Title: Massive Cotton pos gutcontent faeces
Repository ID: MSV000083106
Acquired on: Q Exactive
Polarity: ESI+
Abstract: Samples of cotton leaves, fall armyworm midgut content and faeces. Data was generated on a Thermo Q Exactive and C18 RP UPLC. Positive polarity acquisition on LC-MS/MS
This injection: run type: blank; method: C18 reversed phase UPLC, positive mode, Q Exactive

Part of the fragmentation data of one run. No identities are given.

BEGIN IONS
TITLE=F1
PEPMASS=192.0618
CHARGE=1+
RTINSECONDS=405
128.0195 100
110.0092 25
146.0300 11
169.0345 7
123.9645 7
100.0248 7
168.9400 6
82.0144 6
151.0354 5
68.9828 3
86.9934 3
151.0250 2
113.9638 2
109.9037 2
END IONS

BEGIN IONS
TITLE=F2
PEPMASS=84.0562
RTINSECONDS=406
84.0562 100
56.0502 12
72.0286 4
80.8811 4
END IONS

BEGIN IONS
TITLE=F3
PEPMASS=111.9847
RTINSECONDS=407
89.0026 100
98.0077 17
79.9973 12
88.0048 7
80.0350 2
78.9995 1
70.0658 1
89.0404 1
END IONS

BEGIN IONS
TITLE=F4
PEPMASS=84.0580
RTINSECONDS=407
84.0562 100
56.0502 14
END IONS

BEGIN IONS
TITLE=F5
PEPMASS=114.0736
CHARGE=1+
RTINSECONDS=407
91.0580 100
73.0475 85
72.9378 25
71.0298 14
90.9483 8
91.0011 7
62.0245 6
69.0706 3
79.0547 3
93.0371 2
81.9961 2
75.0267 2
75.9684 1
67.0899 1
END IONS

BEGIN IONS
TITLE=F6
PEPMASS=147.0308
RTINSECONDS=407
124.0152 100
123.9645 33
119.0496 10
147.0307 9
142.0252 8
122.0190 6
106.0048 6
113.8618 5
125.9763 5
115.9484 4
END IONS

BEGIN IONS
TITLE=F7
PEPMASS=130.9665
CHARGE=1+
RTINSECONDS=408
88.0048 100
89.9404 36
107.9509 24
130.9665 16
71.9299 16
125.9613 16
97.0103 14
115.9642 11
78.9996 10
75.0267 9
93.0371 6
END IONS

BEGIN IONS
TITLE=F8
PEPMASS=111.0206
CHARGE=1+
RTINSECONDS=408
88.0048 100
78.9996 16
97.0100 14
79.0185 5
56.9655 4
60.0451 3
77.9994 2
70.0132 2
87.0047 2
91.0065 1
END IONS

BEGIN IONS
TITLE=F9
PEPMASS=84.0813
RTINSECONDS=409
84.0814 100
56.0501 47
END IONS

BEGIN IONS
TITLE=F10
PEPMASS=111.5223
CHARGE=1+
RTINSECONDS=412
88.0048 100
89.0025 67
97.0100 19
78.9995 19
79.9971 11
98.0078 10
79.0186 4
60.0453 3
74.9764 2
56.9656 2
109.0704 2
END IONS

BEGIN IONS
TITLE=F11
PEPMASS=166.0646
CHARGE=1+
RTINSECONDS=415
142.9670 100
102.0223 53
84.0119 28
120.0325 17
142.9779 15
125.0379 15
148.0184 7
124.9565 7
163.8651 6
80.0722 6
63.0955 6
69.9192 6
END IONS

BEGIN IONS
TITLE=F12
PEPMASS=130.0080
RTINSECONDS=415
97.0081 100
120.0238 34
78.9976 27
130.0082 11
102.0135 5
89.8734 4
84.0449 4
85.0074 4
50.0301 4
END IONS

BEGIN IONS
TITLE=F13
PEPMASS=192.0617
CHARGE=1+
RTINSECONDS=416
128.0195 100
110.0091 27
146.0300 16
82.0145 8
151.0353 7
100.0247 7
168.9402 5
169.0344 5
123.9645 5
86.9932 4
68.9828 4
151.0242 2
113.9639 2
106.9421 2
END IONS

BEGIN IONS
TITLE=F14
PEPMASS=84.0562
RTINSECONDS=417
84.0562 100
56.0502 16
72.0047 5
55.9836 5
71.0259 5
53.0021 4
END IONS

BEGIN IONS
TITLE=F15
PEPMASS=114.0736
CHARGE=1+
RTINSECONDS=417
91.0579 100
73.0474 81
72.9378 16
71.0297 12
91.0011 8
114.0735 6
90.9481 4
62.0245 3
96.0810 2
79.0547 2
75.0265 2
61.0110 1
END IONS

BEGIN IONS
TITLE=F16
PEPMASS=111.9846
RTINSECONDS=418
89.0026 100
98.0078 17
79.9973 12
88.0048 7
80.0350 2
70.0659 2
97.0099 1
78.9995 1
56.9657 1
END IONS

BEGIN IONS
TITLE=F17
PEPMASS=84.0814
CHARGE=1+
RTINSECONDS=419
84.0813 100
56.0502 87
54.9943 25
57.9418 21
END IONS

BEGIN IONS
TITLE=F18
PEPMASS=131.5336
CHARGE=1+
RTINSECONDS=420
88.0048 100
122.0195 53
97.0103 18
99.0039 16
78.9995 14
79.0184 12
115.9644 10
91.0577 5
80.9934 4
100.0140 4
116.9724 4
73.0475 3
64.9341 3
END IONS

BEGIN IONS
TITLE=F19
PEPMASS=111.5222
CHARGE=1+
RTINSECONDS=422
88.0048 100
89.0026 67
78.9996 17
97.0102 14
79.9973 9
98.0078 7
56.9655 6
79.0185 5
60.0451 3
70.0133 2
87.0757 1
END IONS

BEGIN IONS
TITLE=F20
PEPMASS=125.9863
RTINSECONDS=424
84.9603 100
83.0860 9
END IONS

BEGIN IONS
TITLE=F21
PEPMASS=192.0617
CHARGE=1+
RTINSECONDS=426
128.0195 100
110.0091 31
146.0299 12
151.0356 7
82.0143 6
100.0247 6
123.9645 6
169.0349 5
168.9402 3
86.9932 3
151.0244 3
118.0351 2
109.9036 2
95.8613 2
END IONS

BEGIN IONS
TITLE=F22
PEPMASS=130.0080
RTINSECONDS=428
97.0081 100
120.0238 38
78.9977 34
130.0081 11
85.0074 8
102.0133 8
87.0159 6
106.9924 5
60.9872 5
72.0814 5
74.0971 5
84.0449 4
53.9502 4
66.0544 4
END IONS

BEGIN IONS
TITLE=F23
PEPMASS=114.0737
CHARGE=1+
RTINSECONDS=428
91.0579 100
73.0474 78
72.9378 14
71.0297 14
91.0010 5
90.9483 4
62.0245 3
69.0706 3
81.9961 3
79.0549 2
75.0267 2
96.0811 1
85.9109 1
END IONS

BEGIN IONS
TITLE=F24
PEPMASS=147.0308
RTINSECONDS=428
124.0151 100
123.9646 30
119.0495 8
142.0258 6
147.0309 5
105.9543 5
143.1095 5
64.0105 5
END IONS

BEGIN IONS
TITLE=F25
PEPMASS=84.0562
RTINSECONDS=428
84.0562 100
56.0502 13
END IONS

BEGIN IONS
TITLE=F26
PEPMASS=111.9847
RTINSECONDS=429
89.0025 100
98.0077 15
79.9973 10
88.0048 7
80.0350 2
70.0658 1
89.0402 1
END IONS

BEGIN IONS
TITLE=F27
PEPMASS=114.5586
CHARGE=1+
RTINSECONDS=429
91.0579 100
73.0475 85
71.0298 46
62.0245 18
74.0470 11
92.0574 11
91.0009 7
92.0611 7
74.0507 6
69.0705 6
79.0546 4
92.0405 3
54.0244 3
END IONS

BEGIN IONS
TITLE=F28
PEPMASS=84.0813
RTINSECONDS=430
84.0814 100
56.0501 84
END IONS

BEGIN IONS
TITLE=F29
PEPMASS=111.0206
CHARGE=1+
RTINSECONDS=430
88.0049 100
78.9995 16
97.0101 11
79.0185 6
56.9655 4
87.0046 3
60.0451 3
77.9994 2
END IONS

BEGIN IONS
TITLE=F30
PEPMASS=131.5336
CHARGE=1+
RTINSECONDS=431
88.0048 100
122.0195 38
99.0036 13
79.0184 13
97.0097 12
78.9996 11
115.9643 9
90.0432 3
END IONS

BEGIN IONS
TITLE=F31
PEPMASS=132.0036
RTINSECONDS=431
122.0195 100
88.0049 83
89.0025 54
99.0038 34
78.9995 18
97.0102 13
98.0075 9
104.0089 9
115.9644 9
117.9596 8
100.0142 8
91.0578 7
113.9369 6
80.9934 6
END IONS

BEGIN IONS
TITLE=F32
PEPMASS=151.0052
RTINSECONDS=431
128.0195 100
100.0248 29
110.0091 26
82.0144 19
146.0300 12
86.9933 10
105.0037 9
68.9828 8
118.0352 6
68.9528 3
118.9839 1
97.9712 1
107.0859 1
66.0197 1
END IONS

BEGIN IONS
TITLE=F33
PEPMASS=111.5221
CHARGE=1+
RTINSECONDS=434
88.0049 100
89.0025 66
78.9996 17
97.0101 12
79.9972 10
98.0077 8
79.0186 7
56.9655 4
60.0451 4
70.9921 2
70.0134 2
54.0495 1
56.0462 1
67.9607 1
END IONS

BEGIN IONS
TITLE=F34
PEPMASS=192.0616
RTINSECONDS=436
128.0195 100
110.0091 31
146.0298 12
151.0351 8
100.0247 7
82.0143 7
169.0345 5
68.9828 4
168.9403 4
123.9647 3
86.9933 2
113.9643 2
96.9955 2
118.0349 2
END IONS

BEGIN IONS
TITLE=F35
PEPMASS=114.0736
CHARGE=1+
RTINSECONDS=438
91.0579 100
73.0475 75
71.0298 11
72.9378 10
114.0739 6
91.0012 5
62.0245 5
90.9482 2
96.0814 2
75.0265 2
69.0705 2
79.0547 1
72.0813 1
75.0521 1
END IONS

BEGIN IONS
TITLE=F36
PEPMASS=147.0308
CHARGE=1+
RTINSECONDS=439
124.0151 100
123.9647 30
119.0494 11
147.0306 9
75.0874 5
85.9148 5
64.9281 5
127.9146 5
137.9836 4
142.0256 4
63.0883 4
56.9102 4
END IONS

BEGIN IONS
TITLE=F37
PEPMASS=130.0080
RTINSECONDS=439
97.0081 100
78.9976 43
120.0238 33
130.0081 10
102.0133 9
85.0075 7
74.0971 6
87.0161 5
84.0450 4
126.9720 4
91.0721 3
108.0540 3
81.1014 3
END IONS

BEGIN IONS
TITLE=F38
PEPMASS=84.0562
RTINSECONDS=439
84.0562 100
56.0501 16
END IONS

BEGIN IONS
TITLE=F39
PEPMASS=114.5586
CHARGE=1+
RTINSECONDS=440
91.0579 100
73.0475 78
71.0298 41
62.0246 14
92.0575 14
74.0470 8
92.0613 7
74.0508 5
69.0706 5
91.0010 4
96.0813 3
79.0548 3
83.0354 3
93.0373 3
END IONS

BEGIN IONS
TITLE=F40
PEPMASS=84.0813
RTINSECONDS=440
84.0814 100
56.0502 57
END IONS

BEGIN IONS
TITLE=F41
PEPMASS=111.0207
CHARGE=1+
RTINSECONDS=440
88.0048 100
78.9996 18
97.0100 13
79.0185 6
56.9655 4
60.0451 3
77.9994 2
87.0046 2
70.0133 1
END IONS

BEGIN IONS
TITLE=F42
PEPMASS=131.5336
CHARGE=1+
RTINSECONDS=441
88.0048 100
122.0195 40
97.0102 14
99.0038 14
115.9644 12
78.9995 11
79.0183 5
104.0091 5
100.0145 4
116.9724 3
93.0374 3
91.0092 3
94.9234 2
51.0646 2
END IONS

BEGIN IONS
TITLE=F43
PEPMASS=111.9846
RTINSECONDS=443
89.0026 100
98.0078 16
79.9973 12
88.0048 9
80.0350 3
70.0657 1
END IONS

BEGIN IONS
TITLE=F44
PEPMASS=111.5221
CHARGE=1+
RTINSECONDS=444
88.0048 100
89.0025 75
78.9996 18
79.9973 12
97.0100 10
98.0077 9
79.0184 5
56.9655 3
60.0451 3
80.0347 2
84.9821 2
END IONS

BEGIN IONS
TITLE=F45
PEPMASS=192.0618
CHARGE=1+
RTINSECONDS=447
128.0195 100
110.0090 27
146.0299 10
82.0144 8
151.0357 7
100.0248 7
169.0347 5
86.9933 4
168.9405 3
68.9828 3
123.9651 2
113.9640 2
137.9371 2
131.8909 2
END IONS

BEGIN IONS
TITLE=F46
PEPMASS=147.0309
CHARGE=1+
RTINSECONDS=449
124.0152 100
123.9645 52
119.0495 15
147.0307 10
87.9381 7
122.0199 7
91.9130 6
66.0991 5
END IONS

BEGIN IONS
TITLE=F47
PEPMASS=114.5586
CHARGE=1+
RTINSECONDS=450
91.0579 100
73.0474 80
71.0297 43
92.0574 16
92.0612 10
74.0469 10
62.0245 8
74.0507 6
69.0705 5
91.0011 5
72.0813 3
80.0347 3
62.9890 2
59.9428 2
END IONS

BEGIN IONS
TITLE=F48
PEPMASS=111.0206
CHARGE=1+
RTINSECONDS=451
88.0048 100
78.9996 18
97.0100 11
79.0185 5
56.9655 4
60.0451 2
70.0132 2
87.0044 1
END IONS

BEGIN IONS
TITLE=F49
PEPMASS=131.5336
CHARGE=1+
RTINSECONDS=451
88.0048 100
122.0194 38
99.0037 12
97.0100 11
115.9643 11
78.9996 9
79.0185 8
104.0090 5
116.9721 4
111.0205 4
89.9402 3
53.0036 2
END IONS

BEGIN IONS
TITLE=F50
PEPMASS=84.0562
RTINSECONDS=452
84.0562 100
56.0501 14
END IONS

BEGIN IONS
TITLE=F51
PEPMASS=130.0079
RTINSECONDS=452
97.0081 100
78.9976 31
120.0238 31
130.0081 10
102.0131 5
126.9728 5
84.0448 5
80.0935 4
END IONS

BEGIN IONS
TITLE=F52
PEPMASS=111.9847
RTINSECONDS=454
89.0025 100
98.0078 15
79.9972 11
88.0047 7
80.0349 2
89.0401 2
97.0102 1
END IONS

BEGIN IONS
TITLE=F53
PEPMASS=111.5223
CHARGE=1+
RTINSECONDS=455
88.0048 100
89.0025 69
78.9996 16
79.9973 15
97.0100 15
98.0078 11
79.0185 7
60.0451 5
56.9655 4
89.0402 2
57.9353 2
93.0025 2
70.0656 1
END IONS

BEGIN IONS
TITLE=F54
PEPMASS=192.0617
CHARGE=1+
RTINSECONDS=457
128.0195 100
110.0091 27
146.0298 14
100.0248 8
151.0354 7
123.9646 7
82.0143 5
169.0344 3
68.9828 3
86.9932 3
168.9402 3
105.0038 2
118.0352 2
146.9803 2
END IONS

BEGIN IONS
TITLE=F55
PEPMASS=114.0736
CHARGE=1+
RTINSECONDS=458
73.0475 100
91.0579 98
71.0298 15
72.9379 7
91.0011 7
114.0738 6
90.9481 3
75.0266 3
81.9962 3
62.0245 3
96.0812 2
100.0064 2
67.0193 1
56.0251 1
END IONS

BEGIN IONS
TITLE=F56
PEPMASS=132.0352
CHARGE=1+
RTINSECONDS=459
88.0048 100
122.0194 86
89.0026 69
99.0037 23
88.0237 15
115.9644 14
97.0101 13
98.0077 11
79.9972 11
79.0184 11
91.0578 10
78.9997 10
104.0091 10
73.0475 10
END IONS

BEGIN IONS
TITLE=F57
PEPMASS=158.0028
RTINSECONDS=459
125.0028 100
106.9923 80
97.0081 20
78.9976 13
115.9643 8
158.0029 6
148.0184 5
116.9674 4
130.0080 4
116.9767 3
63.0027 2
56.9654 2
72.9849 2
69.0683 2
END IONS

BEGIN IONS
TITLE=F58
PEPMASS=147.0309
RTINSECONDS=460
124.0151 100
123.9645 38
142.0253 9
113.1204 5
END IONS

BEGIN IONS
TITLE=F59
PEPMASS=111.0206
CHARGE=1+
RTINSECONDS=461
88.0048 100
78.9995 21
97.0100 12
79.0184 8
56.9655 3
77.9995 2
87.0047 2
60.0450 2
END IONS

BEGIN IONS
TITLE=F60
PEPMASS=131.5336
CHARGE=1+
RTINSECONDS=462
88.0048 100
122.0196 36
99.0037 15
97.0102 14
78.9995 11
79.0185 7
115.9646 6
91.0579 5
104.0093 3
73.0476 3
116.9722 3
80.9936 2
END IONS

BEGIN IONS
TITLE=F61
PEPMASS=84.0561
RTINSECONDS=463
84.0562 100
56.0502 23
END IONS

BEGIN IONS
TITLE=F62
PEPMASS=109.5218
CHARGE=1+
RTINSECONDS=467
87.0046 100
77.9994 75
86.0071 3
72.9379 2
77.0017 2
74.9982 1
68.9942 1
90.9482 1
96.0100 1
67.0550 1
END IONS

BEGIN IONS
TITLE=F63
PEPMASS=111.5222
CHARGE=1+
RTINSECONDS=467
88.0049 100
89.0026 66
78.9996 18
79.9974 13
97.0101 9
98.0078 7
79.0185 7
56.9654 3
60.0451 3
64.0254 1
END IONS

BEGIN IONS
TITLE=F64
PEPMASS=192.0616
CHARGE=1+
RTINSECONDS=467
128.0195 100
110.0090 27
146.0298 14
151.0357 9
123.9646 8
100.0249 6
82.0145 4
168.9400 4
105.0038 3
169.0346 3
86.9934 3
68.9828 2
146.9803 2
70.9547 1
END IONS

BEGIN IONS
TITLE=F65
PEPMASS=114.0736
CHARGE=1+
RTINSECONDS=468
73.0475 100
91.0579 89
71.0298 10
72.9378 8
62.0245 5
114.0735 5
91.0011 5
75.0267 3
93.0370 2
61.0112 2
63.0123 1
59.9436 1
59.0701 1
64.0059 1
END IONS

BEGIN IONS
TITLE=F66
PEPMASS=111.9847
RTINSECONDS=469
89.0025 100
98.0078 19
79.9973 8
88.0048 7
70.0657 2
89.0402 2
80.0349 2
100.9573 1
97.0099 1
END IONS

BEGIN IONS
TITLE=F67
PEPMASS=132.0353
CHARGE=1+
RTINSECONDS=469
88.0048 100
89.0025 74
122.0196 71
99.0037 26
73.0474 16
97.0100 16
78.9997 15
98.0078 14
115.9645 14
91.0580 10
79.9973 9
104.0089 7
100.0145 6
116.9720 5
END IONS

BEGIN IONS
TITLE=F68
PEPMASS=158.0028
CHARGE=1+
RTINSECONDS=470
125.0028 100
106.9924 74
97.0082 15
78.9976 12
115.9642 6
116.9676 5
130.0079 5
158.0032 5
148.0185 5
70.0657 3
63.0028 2
60.9872 2
134.9779 2
112.0761 2
END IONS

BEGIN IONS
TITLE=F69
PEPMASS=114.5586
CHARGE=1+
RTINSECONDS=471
91.0579 100
73.0474 71
71.0298 34
92.0574 16
62.0245 11
92.0612 10
74.0470 7
74.0508 6
91.0011 5
75.0267 3
92.0002 2
79.0548 2
69.0705 2
END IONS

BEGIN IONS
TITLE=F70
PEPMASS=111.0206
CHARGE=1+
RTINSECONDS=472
88.0048 100
78.9996 22
97.0100 11
79.0185 5
56.9654 4
60.0451 2
77.9993 2
98.9618 2
70.0135 1
87.0046 1
END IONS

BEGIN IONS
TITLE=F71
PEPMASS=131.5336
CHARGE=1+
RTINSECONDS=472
88.0048 100
122.0195 34
97.0101 16
78.9996 14
115.9645 11
99.0037 10
79.0184 7
91.0579 5
111.0205 3
116.9720 2
118.9847 2
110.0622 2
71.9297 2
63.0005 2
END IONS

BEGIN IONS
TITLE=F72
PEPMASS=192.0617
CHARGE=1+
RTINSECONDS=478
128.0195 100
110.0091 27
146.0300 15
100.0247 10
151.0353 8
123.9645 5
82.0145 4
169.0348 4
68.9828 4
86.9933 3
168.9405 3
141.9590 3
113.9641 2
118.0354 2
END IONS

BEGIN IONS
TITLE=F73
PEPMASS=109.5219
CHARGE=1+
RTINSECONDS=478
87.0046 100
77.9994 80
86.0070 3
77.0017 2
72.9378 2
68.9941 2
74.9983 1
96.0097 1
89.0089 1
END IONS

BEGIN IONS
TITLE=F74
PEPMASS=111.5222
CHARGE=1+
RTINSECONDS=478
88.0048 100
89.0025 81
78.9995 17
79.9973 17
98.0076 11
97.0101 9
56.9655 3
79.0185 3
80.0349 3
60.0451 2
75.0758 2
81.9538 2
END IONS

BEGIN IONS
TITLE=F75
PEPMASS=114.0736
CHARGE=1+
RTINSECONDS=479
73.0475 100
91.0579 84
71.0298 11
91.0011 7
72.9378 6
114.0737 5
62.0245 4
75.0267 2
61.0110 2
58.0241 2
81.9960 1
79.0550 1
69.0707 1
END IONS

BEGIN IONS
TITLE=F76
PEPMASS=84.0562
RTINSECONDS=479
84.0562 100
56.0502 21
END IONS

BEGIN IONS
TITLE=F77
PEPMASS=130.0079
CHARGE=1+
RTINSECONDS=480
97.0080 100
120.0238 34
78.9976 31
130.0079 8
102.0134 5
87.0158 5
57.0704 5
60.9872 5
126.9720 5
84.0446 4
95.8649 4
79.9585 4
65.9779 4
END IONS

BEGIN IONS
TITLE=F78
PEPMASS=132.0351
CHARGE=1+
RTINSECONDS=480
88.0048 100
89.0026 64
122.0195 63
99.0038 28
97.0103 13
78.9997 12
79.9972 12
91.0579 11
115.9643 10
73.0475 10
79.0183 10
98.0077 8
112.0185 8
104.0090 8
END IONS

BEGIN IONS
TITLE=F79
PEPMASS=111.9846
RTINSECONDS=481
89.0025 100
98.0077 19
79.9973 14
88.0048 9
80.0350 3
97.0099 1
78.9997 1
END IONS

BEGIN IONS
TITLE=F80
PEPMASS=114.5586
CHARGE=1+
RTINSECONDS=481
73.0475 100
91.0579 85
71.0298 32
62.0245 16
74.0471 11
92.0574 9
92.0613 8
74.0508 6
91.0011 5
75.0268 3
93.0372 3
69.0705 3
61.0111 3
92.0443 3
END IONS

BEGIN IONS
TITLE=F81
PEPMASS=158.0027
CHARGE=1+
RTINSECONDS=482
125.0027 100
106.9923 76
97.0081 20
78.9977 13
115.9642 8
116.9677 6
158.0029 5
148.0184 5
130.0080 5
121.8341 2
END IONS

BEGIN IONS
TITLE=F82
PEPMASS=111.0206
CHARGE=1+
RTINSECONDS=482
88.0048 100
78.9996 25
97.0100 14
79.0184 5
56.9655 4
60.0450 2
70.0132 2
87.0046 1
END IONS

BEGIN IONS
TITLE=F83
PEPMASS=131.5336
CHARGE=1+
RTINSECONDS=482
88.0048 100
122.0195 28
97.0102 19
79.0185 11
99.0037 11
115.9643 11
78.9995 8
73.0474 5
91.0579 5
111.0208 4
100.0144 4
116.9723 3
104.0094 2
106.0879 2
END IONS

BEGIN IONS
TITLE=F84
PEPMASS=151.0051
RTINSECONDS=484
128.0195 100
100.0248 31
110.0091 28
82.0144 21
146.0299 13
86.9932 13
68.9828 10
105.0037 10
118.0352 7
68.9527 3
123.0406 2
95.0861 1
97.9919 1
END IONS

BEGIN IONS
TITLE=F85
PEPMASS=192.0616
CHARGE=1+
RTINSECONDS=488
128.0195 100
110.0090 24
146.0298 13
151.0353 7
82.0142 7
100.0248 6
123.9647 6
169.0347 4
168.9399 3
86.9933 3
68.9829 2
96.9959 2
105.0038 2
113.9642 2
END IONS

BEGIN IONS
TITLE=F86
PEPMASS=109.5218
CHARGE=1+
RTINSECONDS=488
87.0046 100
77.9994 85
86.0069 4
72.9379 2
68.9943 2
74.9983 2
96.0100 2
77.0017 1
END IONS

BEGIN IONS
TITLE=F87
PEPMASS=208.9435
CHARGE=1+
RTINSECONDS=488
192.0687 100
84.9603 55
173.0743 47
72.0451 42
120.0477 22
191.0845 19
203.9382 18
138.0580 18
208.9435 12
185.9280 11
125.9865 11
143.9971 9
164.0744 9
185.9682 9
END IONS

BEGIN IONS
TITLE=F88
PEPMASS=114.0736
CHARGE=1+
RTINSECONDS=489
73.0475 100
91.0579 93
71.0298 10
72.9378 7
114.0738 6
91.0013 6
62.0246 5
81.9963 3
75.0267 2
96.0811 2
99.8929 1
88.1007 1
90.9481 1
52.9038 1
END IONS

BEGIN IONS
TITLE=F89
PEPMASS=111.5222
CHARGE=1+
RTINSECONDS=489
88.0049 100
89.0025 51
78.9996 17
97.0101 13
79.9973 9
98.0077 8
79.0185 7
56.9655 5
60.0451 3
70.0132 2
73.0102 2
79.9997 2
66.0446 2
67.0597 1
END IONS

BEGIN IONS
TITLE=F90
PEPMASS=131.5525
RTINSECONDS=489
88.0048 100
122.0195 23
78.9996 17
97.0101 16
115.9643 11
99.0038 10
79.0184 7
111.0206 5
73.0476 2
78.9202 2
71.9002 2
END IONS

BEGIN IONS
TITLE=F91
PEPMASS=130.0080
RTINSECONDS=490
97.0081 100
120.0239 36
78.9977 34
130.0077 8
84.0451 6
87.0163 5
85.0076 5
102.0133 5
74.0971 5
70.8927 4
53.0652 4
END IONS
